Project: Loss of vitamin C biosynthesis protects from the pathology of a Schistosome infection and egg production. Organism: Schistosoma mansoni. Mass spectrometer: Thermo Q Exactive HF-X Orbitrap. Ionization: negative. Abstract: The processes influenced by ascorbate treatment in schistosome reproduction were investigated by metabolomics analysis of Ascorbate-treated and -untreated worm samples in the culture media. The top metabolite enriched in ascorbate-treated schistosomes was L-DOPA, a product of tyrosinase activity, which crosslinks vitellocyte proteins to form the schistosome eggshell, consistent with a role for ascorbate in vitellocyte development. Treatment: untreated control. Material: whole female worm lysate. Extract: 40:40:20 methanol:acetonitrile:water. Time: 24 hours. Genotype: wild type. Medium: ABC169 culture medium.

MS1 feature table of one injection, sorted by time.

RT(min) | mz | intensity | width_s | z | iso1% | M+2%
11.05 | 255.310 | 1.4e5 | 24 | - | - | -
11.05 | 271.228 | 1.1e5 | 31 | - | - | -
11.07 | 121.032 | 7.3e5 | 10 | - | - | -
11.09 | 225.402 | 1.3e5 | 27 | - | - | -
11.09 | 213.086 | 1.0e5 | 14 | - | - | -
11.09 | 171.077 | 1.0e5 | 20 | - | - | -
11.11 | 101.061 | 2.0e6 | 10 | - | - | -
11.11 | 371.538 | 2.7e5 | 13 | 2 | 23 | -
11.13 | 101.024 | 1.4e6 | 20 | - | - | -
11.13 | 131.082 | 8.9e5 | 18 | 1 | 5 | -
11.13 | 164.980 | 2.5e5 | 16 | - | - | -
11.13 | 241.012 | 2.1e5 | 17 | - | - | -
11.15 | 189.040 | 2.5e5 | 12 | - | - | -
11.15 | 165.015 | 1.8e5 | 7 | - | - | -
11.15 | 255.159 | 1.6e5 | 25 | - | - | -
11.15 | 165.023 | 1.4e5 | 36 | - | - | -
11.17 | 173.009 | 1.6e6 | 16 | 1 | 7 | -
11.17 | 237.091 | 2.9e5 | 8 | - | - | -
11.17 | 232.925 | 2.4e5 | 8 | - | - | -
11.19 | 194.906 | 2.2e6 | 6 | - | - | -
11.19 | 129.019 | 7.3e5 | 30 | - | - | -
11.19 | 191.022 | 6.3e5 | 10 | - | - | -
11.19 | 154.947 | 2.2e5 | 25 | - | - | -
11.19 | 119.036 | 2.1e5 | 8 | - | - | -
11.19 | 142.996 | 1.4e5 | 50 | - | - | -
11.19 | 94.993 | 1.1e5 | 22 | - | - | -
11.21 | 116.928 | 1.6e6 | 8 | - | - | -
11.21 | 73.029 | 3.8e5 | 29 | - | - | -
11.21 | 311.169 | 2.3e5 | 17 | - | - | -
11.21 | 283.258 | 1.2e5 | 14 | - | - | -
11.21 | 339.200 | 9.7e4 | 8 | - | - | -
11.23 | 179.014 | 1.2e6 | 8 | - | - | -
11.23 | 159.894 | 2.5e5 | 9 | - | - | -
11.23 | 376.945 | 2.3e5 | 16 | - | - | -
11.23 | 156.895 | 2.1e5 | 9 | - | - | -
11.23 | 83.025 | 1.7e5 | 15 | - | - | -
11.25 | 94.981 | 2.2e6 | 10 | - | - | -
11.25 | 240.871 | 8.9e5 | 7 | - | - | -
11.25 | 360.971 | 6.6e5 | 14 | 1 | 6 | -
11.25 | 238.870 | 6.4e5 | 7 | - | - | -
11.25 | 237.871 | 5.1e5 | 9 | - | - | -
11.25 | 234.872 | 4.5e5 | 9 | - | - | -
11.25 | 162.893 | 3.8e5 | 9 | - | - | -
11.25 | 242.873 | 3.4e5 | 7 | - | - | -
11.25 | 236.870 | 3.2e5 | 10 | - | - | -
11.25 | 239.871 | 3.0e5 | 9 | - | - | -
11.25 | 160.893 | 2.4e5 | 9 | - | - | -
11.25 | 164.895 | 1.7e5 | 7 | - | - | -
11.25 | 158.893 | 1.5e5 | 6 | - | - | -
11.25 | 161.894 | 1.4e5 | 8 | - | - | -
11.25 | 475.168 | 9.8e4 | 12 | - | - | -
11.28 | 175.025 | 1.4e5 | 14 | - | - | -
11.32 | 116.928 | 2.7e6 | 7 | - | - | -
11.32 | 94.981 | 1.8e6 | 16 | - | - | -
11.32 | 164.979 | 2.3e5 | 16 | - | - | -
11.34 | 179.014 | 1.1e6 | 10 | - | - | -
11.34 | 165.058 | 2.6e5 | 29 | - | - | -
11.34 | 170.833 | 2.0e5 | 19 | - | - | -
11.34 | 227.165 | 1.0e5 | 68 | - | - | -
11.36 | 368.999 | 1.5e5 | 16 | - | - | -
11.38 | 106.041 | 3.5e5 | 9 | - | - | -
11.46 | 485.198 | 5.3e5 | 20 | 1 | 18 | -
11.46 | 135.895 | 1.4e5 | 39 | - | - | -
11.46 | 215.067 | 1.0e5 | 19 | - | - | -
11.48 | 101.024 | 1.8e6 | 23 | - | - | -
11.48 | 203.083 | 1.2e5 | 51 | - | - | -
11.48 | 136.048 | 9.7e4 | 49 | - | - | -
11.50 | 148.044 | 1.3e5 | 29 | - | - | -
11.54 | 521.983 | 2.6e6 | 14 | 1 | 11 | -
11.54 | 271.473 | 9.1e5 | 13 | - | - | -
11.54 | 301.483 | 9.0e5 | 12 | 2 | 23 | -
11.54 | 302.482 | 1.2e5 | 10 | - | - | -
11.56 | 543.952 | 2.6e5 | 14 | - | - | -
11.56 | 603.974 | 2.6e5 | 14 | 1 | 45 | -
11.56 | 565.947 | 1.4e5 | 14 | - | - | -
11.56 | 191.024 | 1.2e5 | 13 | - | - | -
11.56 | 272.471 | 1.1e5 | 12 | - | - | -
11.56 | 559.940 | 1.1e5 | 16 | - | - | -
11.57 | 442.017 | 9.5e5 | 13 | 1 | 11 | -
11.57 | 78.959 | 5.6e5 | 15 | - | - | -
11.57 | 543.965 | 3.5e5 | 12 | - | - | -
11.57 | 255.229 | 2.5e5 | 30 | - | - | -
11.59 | 271.974 | 1.5e5 | 14 | - | - | -
11.59 | 523.987 | 1.0e5 | 14 | - | - | -
11.61 | 101.061 | 1.9e6 | 9 | - | - | -
11.63 | 94.981 | 1.8e6 | 7 | - | - | -
11.63 | 274.880 | 1.6e5 | 32 | - | - | -
11.63 | 216.854 | 1.4e5 | 25 | - | - | -
11.63 | 323.146 | 1.4e5 | 19 | - | - | -
11.63 | 147.030 | 1.2e5 | 15 | - | - | -
11.65 | 179.014 | 1.6e6 | 15 | - | - | -
11.65 | 225.404 | 9.8e4 | 24 | - | - | -
11.67 | 192.911 | 4.7e5 | 31 | - | - | -
11.67 | 136.892 | 4.4e5 | 30 | - | - | -
11.67 | 264.945 | 2.9e5 | 19 | - | - | -
11.67 | 165.059 | 2.7e5 | 19 | - | - | -
11.67 | 114.934 | 2.1e5 | 35 | - | - | -
11.67 | 165.015 | 2.1e5 | 14 | - | - | -
11.67 | 140.035 | 1.1e5 | 165 | - | - | -
11.67 | 165.016 | 1.1e5 | 20 | - | - | -
